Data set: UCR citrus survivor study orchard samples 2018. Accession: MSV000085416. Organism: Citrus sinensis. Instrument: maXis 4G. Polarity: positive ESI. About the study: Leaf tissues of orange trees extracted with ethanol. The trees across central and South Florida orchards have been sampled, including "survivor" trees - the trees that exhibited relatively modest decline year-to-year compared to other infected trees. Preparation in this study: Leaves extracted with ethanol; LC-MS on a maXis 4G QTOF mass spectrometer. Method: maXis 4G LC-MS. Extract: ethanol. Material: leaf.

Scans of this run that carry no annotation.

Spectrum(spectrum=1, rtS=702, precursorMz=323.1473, mz=[183.0809, 193.0835, 211.0772, 213.0520, 219.1352, 239.0687, 241.0481, 253.0923, 255.0671, 271.0965, 281.0801, 285.1190, 297.1080, 323.1458], intensity=[8.75, 12.34, 10.78, 9.22, 8.12, 32.50, 27.49, 7.81, 16.25, 13.75, 42.19, 8.75, 9.22, 100.00])

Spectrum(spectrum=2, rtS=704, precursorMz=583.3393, mz=[121.1026, 143.0873, 212.1592, 226.0699, 238.1209, 239.0888, 264.2722, 265.0819, 282.2754, 563.4349, 580.5922, 580.7130, 581.3310, 583.3384], intensity=[7.29, 7.46, 5.62, 4.92, 5.80, 4.83, 4.92, 18.35, 10.10, 4.92, 4.83, 6.67, 9.31, 100.00])

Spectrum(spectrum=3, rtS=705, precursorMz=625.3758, mz=[85.1005, 119.0869, 123.0466, 137.0606, 300.1519, 497.4160, 549.2891, 622.0290, 622.3088, 623.0297, 623.3292, 623.3515, 623.4284, 625.3740], intensity=[1.28, 3.65, 1.52, 2.10, 1.57, 2.15, 2.06, 3.32, 3.92, 1.97, 10.41, 10.87, 1.66, 100.00])

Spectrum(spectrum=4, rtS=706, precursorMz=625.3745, mz=[125.0226, 147.1184, 217.1236, 335.2564, 497.4202, 577.2770, 609.4506, 622.0326, 622.3001, 622.3308, 622.5402, 623.3075, 623.3561, 625.3754], intensity=[1.47, 1.59, 1.43, 2.14, 3.12, 1.47, 4.14, 3.31, 2.28, 1.69, 1.38, 2.45, 4.35, 100.00])

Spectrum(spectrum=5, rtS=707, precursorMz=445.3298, mz=[119.0865, 121.1031, 123.0396, 149.1375, 163.1513, 237.1172, 399.2908, 401.3144, 426.3778, 427.3932, 430.3730, 443.1868, 443.3785, 445.3310], intensity=[11.03, 8.42, 8.71, 10.02, 10.60, 11.47, 7.69, 9.00, 10.16, 8.27, 7.69, 9.00, 16.26, 100.00])

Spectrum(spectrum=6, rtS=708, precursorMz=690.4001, mz=[121.0279, 134.0595, 150.0551, 152.0749, 187.0750, 193.0828, 218.1186, 219.1191, 338.1403, 373.1029, 687.4398, 687.4820, 687.5609, 690.4023], intensity=[20.75, 100.00, 9.95, 11.55, 8.98, 9.84, 75.39, 10.69, 18.51, 9.63, 12.08, 9.63, 8.23, 98.19])

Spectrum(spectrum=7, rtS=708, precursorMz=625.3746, mz=[123.0411, 125.0543, 210.0847, 251.1250, 275.2043, 349.2477, 394.2431, 403.1752, 497.4196, 498.4224, 622.0277, 623.3414, 623.4919, 625.3737], intensity=[4.37, 1.72, 1.85, 1.80, 2.87, 1.77, 1.72, 1.74, 8.72, 1.93, 4.18, 1.93, 1.93, 100.00])

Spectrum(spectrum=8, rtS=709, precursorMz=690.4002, mz=[121.0261, 134.0602, 173.1964, 218.1180, 226.0437, 268.9950, 281.0617, 371.1015, 373.1037, 547.4986, 687.4205, 687.5366, 688.4903, 690.4016], intensity=[21.56, 79.44, 13.04, 60.89, 16.04, 14.78, 13.04, 13.54, 15.54, 17.30, 26.07, 37.35, 19.04, 100.00])

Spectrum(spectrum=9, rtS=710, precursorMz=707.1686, mz=[145.1011, 147.0407, 147.0665, 268.9807, 286.0081, 371.1019, 373.1031, 531.5032, 703.5158, 705.4044, 705.4417, 705.5245, 705.5620, 707.1683], intensity=[5.66, 6.23, 6.90, 6.04, 5.94, 8.53, 7.86, 6.90, 10.26, 12.46, 9.59, 13.51, 8.06, 100.00])

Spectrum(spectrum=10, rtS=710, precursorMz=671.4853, mz=[81.0317, 179.1008, 333.2120, 335.2195, 337.2720, 345.2382, 346.2356, 667.4474, 668.4528, 668.5662, 669.3322, 669.4178, 669.4626, 671.4861], intensity=[5.55, 5.36, 5.45, 5.82, 10.64, 13.00, 10.55, 5.45, 14.55, 7.64, 14.45, 7.82, 24.00, 100.00])

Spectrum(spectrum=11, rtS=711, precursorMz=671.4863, mz=[203.1842, 243.1677, 333.2008, 335.2206, 345.2392, 389.2329, 441.1184, 585.4049, 634.5110, 668.4609, 668.5637, 669.4247, 669.4820, 671.4872], intensity=[5.25, 4.64, 9.22, 7.34, 11.77, 4.44, 5.58, 4.04, 4.31, 16.02, 5.45, 4.24, 4.91, 100.00])

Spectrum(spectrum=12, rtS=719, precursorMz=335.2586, mz=[97.0991, 100.0772, 121.1059, 137.1335, 149.1298, 182.1585, 193.1586, 195.1763, 202.9024, 272.0000, 277.1424, 321.3063, 333.1548, 335.2612], intensity=[20.45, 14.00, 10.93, 12.04, 23.54, 10.93, 10.64, 10.93, 11.21, 10.93, 20.17, 17.09, 17.93, 100.00])

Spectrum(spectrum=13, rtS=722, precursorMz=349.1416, mz=[90.9793, 151.1019, 183.0409, 184.8873, 190.0196, 193.0862, 217.0821, 220.1358, 233.1149, 293.1476, 306.0887, 347.1379, 347.2570, 349.1439], intensity=[5.26, 4.85, 4.85, 4.85, 4.57, 4.85, 6.37, 6.51, 4.71, 5.40, 6.09, 6.51, 13.44, 100.00])

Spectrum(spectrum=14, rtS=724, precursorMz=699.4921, mz=[81.0698, 121.1019, 313.2727, 363.2174, 364.2215, 419.2430, 420.2436, 538.5206, 573.4885, 574.4906, 575.5041, 576.5194, 697.5018, 697.5408], intensity=[7.61, 8.60, 9.45, 34.42, 6.91, 14.45, 8.15, 19.75, 100.00, 42.63, 19.90, 15.75, 11.14, 8.60])

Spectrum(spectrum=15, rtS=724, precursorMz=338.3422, mz=[81.0682, 83.0123, 83.0858, 109.1039, 149.1384, 156.1364, 177.1687, 186.1961, 279.1146, 282.2739, 299.0322, 321.3188, 336.2231, 338.3443], intensity=[18.14, 10.43, 14.51, 14.51, 11.57, 10.21, 14.06, 10.88, 9.98, 11.11, 11.11, 15.65, 15.65, 100.00])

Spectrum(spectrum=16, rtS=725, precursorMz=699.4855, mz=[85.1026, 109.1008, 161.1340, 313.2735, 335.2503, 363.2140, 419.2405, 420.2449, 573.4888, 574.4907, 575.5048, 576.4988, 697.4858, 699.4808], intensity=[3.37, 2.07, 2.85, 3.44, 2.15, 15.97, 12.99, 2.96, 38.87, 17.99, 7.81, 2.20, 2.37, 100.00])

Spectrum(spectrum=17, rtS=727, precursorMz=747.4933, mz=[93.0700, 148.9977, 197.1177, 227.0286, 350.1682, 619.4732, 621.4815, 622.4836, 744.4601, 744.4816, 745.4080, 745.4782, 745.5775, 747.4987], intensity=[8.79, 84.08, 13.73, 8.51, 10.30, 16.48, 21.02, 15.25, 10.03, 12.63, 9.75, 80.52, 23.90, 100.00])

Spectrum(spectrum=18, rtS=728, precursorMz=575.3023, mz=[81.0704, 109.1023, 181.0828, 243.1692, 345.2393, 349.1399, 416.1991, 431.2237, 445.2065, 459.2150, 572.4861, 573.2877, 573.4894, 575.3055], intensity=[5.27, 9.33, 8.72, 7.17, 5.68, 6.09, 5.00, 7.10, 5.07, 12.51, 5.48, 8.65, 57.08, 100.00])

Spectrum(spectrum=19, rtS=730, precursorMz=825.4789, mz=[190.0633, 217.1226, 296.1652, 313.2789, 365.1297, 411.0964, 502.3528, 503.3767, 523.3652, 767.4515, 821.6147, 822.6063, 823.4939, 825.4807], intensity=[2.75, 3.39, 2.92, 3.63, 2.69, 3.04, 4.74, 2.81, 2.75, 3.39, 11.35, 11.17, 6.55, 100.00])

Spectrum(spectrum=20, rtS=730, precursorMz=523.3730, mz=[123.0419, 223.0919, 282.0872, 313.2763, 407.2148, 421.3060, 422.3130, 423.3112, 467.3515, 520.4131, 521.3301, 521.3986, 521.4749, 523.3712], intensity=[21.41, 16.97, 14.10, 26.10, 13.32, 69.97, 54.59, 12.54, 11.75, 11.49, 17.24, 16.46, 16.46, 100.00])

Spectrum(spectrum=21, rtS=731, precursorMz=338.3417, mz=[81.0715, 95.0853, 111.1177, 114.0975, 120.9689, 163.1478, 173.1693, 177.1628, 181.0775, 225.0695, 300.0373, 300.1462, 321.3064, 338.3448], intensity=[8.29, 12.34, 7.55, 7.37, 7.73, 12.89, 7.92, 7.55, 7.73, 8.65, 8.84, 7.73, 11.05, 100.00])

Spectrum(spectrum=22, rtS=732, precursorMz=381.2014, mz=[137.0584, 193.0925, 215.0320, 229.0838, 237.1059, 257.0783, 260.0986, 271.1060, 295.1613, 313.1434, 314.1438, 323.1772, 379.1960, 379.2496], intensity=[7.06, 6.93, 17.85, 7.83, 7.70, 22.85, 7.45, 18.23, 7.19, 100.00, 26.05, 12.19, 8.09, 10.27])

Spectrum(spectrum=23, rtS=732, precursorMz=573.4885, mz=[81.0313, 101.0655, 107.0865, 125.0589, 163.0690, 243.1710, 251.0657, 345.2405, 350.1409, 570.3612, 570.7114, 571.0616, 571.2829, 573.4872], intensity=[18.26, 27.54, 19.67, 23.32, 18.82, 28.37, 21.91, 42.41, 24.72, 20.23, 68.55, 25.56, 28.66, 100.00])

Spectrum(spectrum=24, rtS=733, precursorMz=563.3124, mz=[123.0439, 238.0754, 275.1314, 282.2838, 335.1182, 403.1889, 404.1828, 560.2760, 560.4537, 560.5231, 561.2925, 561.3531, 561.4425, 563.3129], intensity=[7.78, 2.57, 2.87, 3.22, 2.87, 39.62, 7.37, 2.75, 5.68, 5.38, 4.21, 3.57, 6.73, 100.00])

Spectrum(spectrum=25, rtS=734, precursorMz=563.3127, mz=[90.9767, 123.0435, 282.2770, 310.3050, 313.2827, 403.1876, 404.1901, 405.2071, 421.2045, 546.4932, 560.4657, 560.8871, 561.3729, 563.3138], intensity=[1.06, 1.14, 1.77, 1.85, 1.18, 32.42, 7.71, 1.46, 1.06, 1.12, 2.89, 1.38, 2.89, 100.00])

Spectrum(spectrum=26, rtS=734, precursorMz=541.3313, mz=[281.0805, 283.0982, 297.1484, 299.0866, 325.1438, 326.1519, 339.1560, 353.2094, 381.2081, 382.2116, 383.2098, 520.4738, 539.2837, 541.3283], intensity=[16.44, 6.41, 7.42, 5.99, 16.27, 5.94, 11.72, 6.41, 100.00, 34.84, 7.53, 7.42, 6.79, 57.32])

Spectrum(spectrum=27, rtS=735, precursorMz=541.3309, mz=[183.0658, 239.2424, 281.0764, 282.2739, 283.2758, 297.1520, 353.2103, 381.2087, 382.2086, 521.4796, 539.2913, 539.3847, 539.4305, 541.3284], intensity=[16.04, 21.29, 77.76, 15.12, 26.54, 14.50, 14.50, 100.00, 60.50, 15.44, 45.98, 18.21, 17.59, 68.53])

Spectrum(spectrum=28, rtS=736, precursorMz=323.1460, mz=[185.0922, 191.0390, 227.0669, 239.0686, 253.0907, 255.0629, 268.0811, 271.0974, 279.9058, 280.7600, 281.0811, 297.1108, 321.1636, 323.1450], intensity=[7.69, 7.30, 6.52, 14.73, 7.69, 19.17, 6.65, 9.39, 5.35, 6.52, 31.93, 18.77, 5.74, 100.00])

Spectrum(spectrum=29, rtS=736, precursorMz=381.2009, mz=[99.0515, 123.0418, 181.0829, 201.0565, 229.0503, 245.0829, 253.1123, 257.0791, 271.0953, 313.1441, 314.1454, 379.1292, 379.1725, 381.2013], intensity=[10.53, 19.97, 16.82, 9.75, 10.38, 9.44, 9.75, 20.75, 28.15, 100.00, 14.62, 10.38, 13.99, 30.98])

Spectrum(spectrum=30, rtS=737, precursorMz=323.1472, mz=[183.0814, 213.0574, 239.0683, 253.0893, 255.0581, 281.0814, 282.0747, 285.1071, 299.0914, 311.1278, 321.1272, 321.2031, 321.2316, 323.1466], intensity=[6.97, 8.11, 6.40, 7.78, 6.16, 42.63, 5.83, 6.32, 5.91, 8.67, 6.48, 9.00, 8.75, 100.00])
